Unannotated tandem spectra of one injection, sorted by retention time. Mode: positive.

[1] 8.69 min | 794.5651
|ProductMz|rel_int [%]|
|---:|---:|
|86.0962|5|
|146.9815|34|
|184.0375|3|
|184.0715|100|
|185.0746|8|
|186.0758|3|
|478.3277|6|
|502.3309|4|
|504.3469|7|
|575.5103|5|
|577.5284|4|
|597.4834|4|
|601.5233|6|
|603.5343|5|
|623.5054|8|
|625.5143|11|
|626.5167|5|
|721.4802|8|
|722.4888|3|
|724.4984|3|
|747.5023|6|
|749.5158|10|
|750.5121|4|
|780.4914|3|
|780.5530|10|
|781.5542|5|
|782.5757|7|
|784.5775|4|
|786.6055|6|
|787.6127|4|

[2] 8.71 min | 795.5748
|ProductMz|rel_int [%]|
|---:|---:|
|146.9810|40|
|164.9907|3|
|184.0723|100|
|185.0739|8|
|502.3237|6|
|504.3399|8|
|577.5264|4|
|597.4879|5|
|599.5039|5|
|601.5165|5|
|602.5219|5|
|603.5350|7|
|604.5373|3|
|623.4982|9|
|625.5077|8|
|626.5181|4|
|721.4744|3|
|723.4891|4|
|747.4973|4|
|749.5063|12|
|750.5156|10|
|751.5171|4|
|780.5464|10|
|781.5611|7|
|782.5712|6|
|783.5607|3|
|784.5854|7|
|785.5947|5|
|786.6039|10|
|787.5988|6|
|788.6053|3|
|792.5560|3|

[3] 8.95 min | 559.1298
|ProductMz|rel_int [%]|
|---:|---:|
|184.0758|5|
|223.0648|9|
|224.0632|10|
|225.0556|11|
|227.0414|4|
|299.0628|8|
|300.0695|5|
|301.0607|9|
|355.0657|8|
|357.0690|16|
|358.0814|5|
|559.1314|100|

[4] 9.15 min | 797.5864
|ProductMz|rel_int [%]|
|---:|---:|
|86.0945|4|
|146.9799|19|
|184.0723|100|
|185.0772|7|
|478.3311|3|
|504.3430|5|
|575.5072|3|
|599.5033|5|
|601.5198|4|
|603.5343|4|
|623.4981|4|
|624.5062|3|
|625.5162|6|
|626.5214|6|
|748.5060|3|
|749.5053|10|
|750.5183|3|
|780.5412|4|
|782.5616|4|
|784.5842|4|
|786.5993|9|

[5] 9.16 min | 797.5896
|ProductMz|rel_int [%]|
|---:|---:|
|86.0960|3|
|124.9978|4|
|146.9806|27|
|184.0725|100|
|185.0744|5|
|502.3308|3|
|504.3454|7|
|505.3544|3|
|575.5084|4|
|599.5051|4|
|601.5226|4|
|603.5310|5|
|604.5393|3|
|623.5012|4|
|625.5175|9|
|723.4941|4|
|747.4878|5|
|748.5051|4|
|749.5045|9|
|750.5172|5|
|782.5753|5|
|783.5696|4|
|784.5958|3|
|786.6017|11|
|787.6125|4|

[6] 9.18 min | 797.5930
|ProductMz|rel_int [%]|
|---:|---:|
|86.0945|5|
|124.9993|3|
|146.9813|30|
|184.0725|100|
|185.0740|6|
|504.3477|7|
|575.5067|3|
|599.5009|4|
|601.5198|5|
|603.5366|6|
|623.5114|5|
|625.5226|6|
|626.5129|3|
|724.4977|4|
|749.5066|11|
|750.5167|5|
|780.5562|4|
|782.5662|5|
|784.5859|5|
|786.6019|9|
|787.6041|5|

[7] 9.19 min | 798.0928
|ProductMz|rel_int [%]|
|---:|---:|
|86.0955|4|
|146.9808|18|
|184.0726|100|
|185.0787|7|
|504.3493|8|
|505.3452|4|
|601.5178|4|
|603.5365|5|
|623.4996|6|
|625.5168|11|
|626.5202|4|
|747.4930|7|
|748.4962|3|
|749.5119|8|
|750.5112|5|
|780.5527|4|
|782.5611|5|
|783.5642|3|
|784.5877|7|
|786.5983|12|
|787.6008|6|
|788.5963|4|

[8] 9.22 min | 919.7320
|ProductMz|rel_int [%]|
|---:|---:|
|146.9805|3|
|184.0726|3|
|261.2204|4|
|319.2229|10|
|601.5153|5|
|637.4788|6|
|639.4968|3|
|780.5359|3|
|782.5567|3|
|806.5504|3|
|808.5778|4|
|917.7283|4|
|919.7385|100|

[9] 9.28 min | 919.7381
|ProductMz|rel_int [%]|
|---:|---:|
|146.9799|3|
|319.2247|4|
|597.4911|4|
|598.4882|3|
|599.5003|4|
|600.5056|3|
|601.5129|7|
|602.5304|3|
|623.4955|3|
|637.4733|5|
|639.5004|2|
|782.5758|5|
|783.5649|3|
|808.5648|4|
|917.7459|3|
|919.7362|100|

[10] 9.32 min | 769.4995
|ProductMz|rel_int [%]|
|---:|---:|
|184.0730|31|
|195.0022|100|
|575.4982|19|
|576.5042|8|
|597.4802|9|
|598.4849|6|
|603.5361|5|
|625.5166|11|
|629.5405|6|
|766.5542|5|
|767.5528|5|
|769.4957|26|

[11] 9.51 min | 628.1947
|ProductMz|rel_int [%]|
|---:|---:|
|91.0568|4|
|149.0412|8|
|167.0513|8|
|223.0636|66|
|224.0621|11|
|225.0431|23|
|227.0385|6|
|239.0979|4|
|267.0016|7|
|267.9979|4|
|268.9799|3|
|281.0510|16|
|282.0494|6|
|285.0084|33|
|286.0107|12|
|297.0829|4|
|299.0614|54|
|300.0590|7|
|301.0593|7|
|341.0177|8|
|355.0083|4|
|355.0695|100|
|356.0707|44|
|357.0662|17|
|358.0676|8|
|359.0269|27|
|360.0289|10|
|361.0295|6|
|371.1020|29|
|372.1032|9|
|373.0823|9|
|429.0885|16|
|430.0847|6|
|431.0862|4|
|445.1139|4|
|625.0324|6|

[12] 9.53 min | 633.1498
|ProductMz|rel_int [%]|
|---:|---:|
|91.0555|3|
|223.0619|10|
|224.0615|3|
|225.0581|8|
|266.9960|3|
|283.0364|3|
|285.0074|7|
|286.0081|3|
|287.0102|4|
|299.0604|13|
|300.0628|6|
|301.0574|12|
|302.0536|5|
|355.0713|8|
|356.0678|6|
|357.0647|18|
|358.0706|4|
|359.0249|4|
|359.0678|3|
|361.0290|3|
|362.0261|2|
|371.1002|3|
|373.0984|4|
|431.0874|4|
|432.1109|3|
|633.1505|100|

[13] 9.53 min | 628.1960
|ProductMz|rel_int [%]|
|---:|---:|
|73.0467|6|
|91.0555|5|
|149.0431|9|
|167.0556|5|
|207.0291|8|
|223.0630|52|
|224.0654|13|
|225.0457|23|
|267.0024|17|
|267.9993|4|
|281.0512|19|
|282.0512|5|
|285.0089|38|
|286.0095|17|
|297.0830|7|
|299.0604|58|
|300.0620|13|
|301.0602|8|
|341.0224|8|
|355.0702|100|
|356.0701|34|
|357.0679|25|
|359.0294|26|
|360.0284|10|
|361.0225|5|
|371.1028|17|
|372.0986|9|
|373.0833|6|
|374.0355|4|
|429.0893|8|
|430.0905|6|
|445.1215|5|
|625.0364|4|

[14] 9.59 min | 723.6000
|ProductMz|rel_int [%]|
|---:|---:|
|124.9990|5|
|184.0723|100|
|185.0759|8|
|578.5237|4|
|579.5279|5|
|600.4954|5|
|601.5218|13|
|603.5337|5|
|622.4814|5|
|623.5061|7|
|685.4318|4|
|720.5531|10|
|723.6028|73|

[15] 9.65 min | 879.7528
|ProductMz|rel_int [%]|
|---:|---:|
|104.1055|4|
|146.9778|5|
|184.0746|5|
|283.0190|11|
|286.9905|13|
|301.2520|4|
|305.9821|37|
|339.2832|7|
|489.4012|4|
|504.3446|20|
|505.3480|6|
|541.4626|6|
|544.4863|4|
|577.5248|5|
|597.4871|28|
|598.4871|15|
|599.5018|17|
|601.5225|5|
|603.5339|17|
|604.5397|10|
|613.4805|5|
|615.5114|4|
|616.4962|5|
|625.5116|9|
|749.5087|4|
|808.5856|17|
|809.5901|12|
|810.5759|6|
|879.7451|100|

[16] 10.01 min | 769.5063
|ProductMz|rel_int [%]|
|---:|---:|
|109.1018|3|
|123.1155|4|
|135.1121|3|
|164.0055|7|
|184.0725|23|
|195.0009|100|
|196.0045|5|
|263.2310|3|
|575.5056|21|
|576.5071|9|
|577.5191|10|
|578.5163|4|
|597.4889|6|
|598.4971|5|
|599.5055|15|
|600.5129|5|
|601.5157|10|
|627.5335|3|
|629.5547|7|
|630.5616|4|
|631.5602|11|
|632.5702|7|
|769.4966|24|

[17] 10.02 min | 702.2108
|ProductMz|rel_int [%]|
|---:|---:|
|73.0469|6|
|91.0556|4|
|149.0436|9|
|167.0560|10|
|223.0629|53|
|224.0651|10|
|225.0436|18|
|265.2528|4|
|266.9981|7|
|281.0508|14|
|282.0494|4|
|285.0079|34|
|286.0093|7|
|297.0820|9|
|299.0621|51|
|300.0607|17|
|301.0576|6|
|341.0164|14|
|355.0702|100|
|356.0686|31|
|357.0679|23|
|358.0784|4|
|359.0280|47|
|360.0284|11|
|361.0251|8|
|371.1013|22|
|372.1023|8|
|373.0956|7|
|429.0862|17|
|430.0891|8|
|431.0859|5|
|445.1215|6|
|601.5144|14|
|602.5255|6|
|603.5361|9|
|604.5356|4|

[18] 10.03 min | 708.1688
|ProductMz|rel_int [%]|
|---:|---:|
|167.0548|3|
|184.0724|12|
|223.0644|8|
|224.0656|4|
|225.0412|3|
|225.0629|5|
|227.0414|4|
|287.0075|4|
|298.0836|3|
|299.0608|6|
|300.0604|3|
|301.0646|7|
|302.0594|3|
|343.0136|3|
|355.0703|7|
|356.0721|9|
|357.0652|11|
|358.0679|7|
|360.0269|5|
|361.0242|4|
|362.0262|4|
|373.1016|3|
|430.0925|3|
|432.0813|3|
|706.5786|3|
|708.1721|100|

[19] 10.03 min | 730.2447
|ProductMz|rel_int [%]|
|---:|---:|
|184.0722|100|
|185.0751|7|
|727.4711|29|
|727.9730|13|
|728.4763|7|

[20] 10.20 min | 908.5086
|ProductMz|rel_int [%]|
|---:|---:|
|286.9894|8|
|303.9815|6|
|305.9804|100|
|306.9796|16|
|307.9826|6|
|597.4803|3|
|599.5107|3|
|603.5376|5|
|906.5052|9|
|908.5080|43|

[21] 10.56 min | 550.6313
|ProductMz|rel_int [%]|
|---:|---:|
|548.3709|5|
|550.6288|100|

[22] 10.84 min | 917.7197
|ProductMz|rel_int [%]|
|---:|---:|
|319.2265|19|
|320.2272|2|
|597.4850|5|
|598.4910|2|
|599.4997|6|
|600.4979|2|
|601.5248|4|
|602.5038|2|
|621.4911|2|
|623.5015|2|
|637.4826|15|
|638.4851|4|
|639.4909|6|
|879.7526|2|
|917.7214|100|

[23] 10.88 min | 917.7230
|ProductMz|rel_int [%]|
|---:|---:|
|261.2168|2|
|319.2250|14|
|320.2262|2|
|597.4916|3|
|598.4845|3|
|599.4998|4|
|600.4723|2|
|600.5071|2|
|601.5207|4|
|602.5255|2|
|623.5012|3|
|637.4852|14|
|638.4852|4|
|639.4879|4|
|879.7602|2|
|917.7223|100|

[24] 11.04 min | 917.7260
|ProductMz|rel_int [%]|
|---:|---:|
|319.2236|18|
|601.5157|5|
|616.4979|2|
|621.4893|2|
|623.5034|2|
|637.4842|17|
|638.4847|8|
|917.7218|100|

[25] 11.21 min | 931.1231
|ProductMz|rel_int [%]|
|---:|---:|
|476.2733|3|
|707.4402|4|
|765.4886|3|
|823.5446|3|
|928.1428|4|
|931.1200|100|

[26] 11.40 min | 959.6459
|ProductMz|rel_int [%]|
|---:|---:|
|591.3738|5|
|649.4130|4|
|959.6428|100|

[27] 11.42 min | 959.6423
|ProductMz|rel_int [%]|
|---:|---:|
|533.3319|6|
|959.6412|100|

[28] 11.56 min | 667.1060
|ProductMz|rel_int [%]|
|---:|---:|
|475.2855|5|
|533.3269|5|
|649.4069|4|
|651.4355|6|
|663.4828|4|
|667.1011|100|

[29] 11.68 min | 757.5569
|ProductMz|rel_int [%]|
|---:|---:|
|184.0732|13|
|439.3820|5|
|461.3616|6|
|467.4179|7|
|489.3964|4|
|689.5705|100|
|690.5742|45|
|691.5715|8|

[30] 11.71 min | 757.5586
|ProductMz|rel_int [%]|
|---:|---:|
|184.0734|10|
|411.3538|4|
|439.3722|4|
|461.3611|7|
|467.4133|7|
|489.3958|5|
|490.3969|3|
|530.2522|5|
|689.5684|100|
|690.5178|4|
|690.5745|49|
|691.5731|14|

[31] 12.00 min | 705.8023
|ProductMz|rel_int [%]|
|---:|---:|
|551.3201|6|
|591.3850|4|
|663.4514|4|
|690.1264|8|
|690.4600|6|
|705.7964|100|

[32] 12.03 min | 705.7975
|ProductMz|rel_int [%]|
|---:|---:|
|394.2398|4|
|452.2853|5|
|452.7863|4|
|481.3008|4|
|607.3886|5|
|690.1359|8|
|690.4799|5|
|705.7991|100|

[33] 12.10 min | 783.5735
|ProductMz|rel_int [%]|
|---:|---:|
|90.9762|5|
|124.0842|5|
|184.0716|43|
|411.3455|5|
|433.3269|5|
|437.3657|5|
|599.5052|4|
|715.5859|100|
|716.5871|52|
|717.5853|11|

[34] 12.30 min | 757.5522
|ProductMz|rel_int [%]|
|---:|---:|
|184.0715|5|
|411.3449|7|
|579.5258|7|
|601.5124|6|
|689.5703|100|
|690.5717|39|
|691.5711|15|
|755.4542|9|

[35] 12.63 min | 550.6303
|ProductMz|rel_int [%]|
|---:|---:|
|550.6301|100|

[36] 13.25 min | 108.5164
|ProductMz|rel_int [%]|
|---:|---:|
|57.9356|7|
|71.9278|10|
|72.9364|14|
|81.9382|6|
|87.0029|15|
|90.9466|33|
|96.0079|9|
|97.0096|13|
|97.9503|7|
|99.9465|100|
|100.9445|9|
|101.9473|12|

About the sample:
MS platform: maXis
Run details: run type: blank; method: C18 RP-UHPLC, positive mode, maXis Impact
Dataset: GFOP - Food - Plate23 candy complex
Tags: Global FoodOmics, GFOP, food, candy, complex foods, metabolome
MassIVE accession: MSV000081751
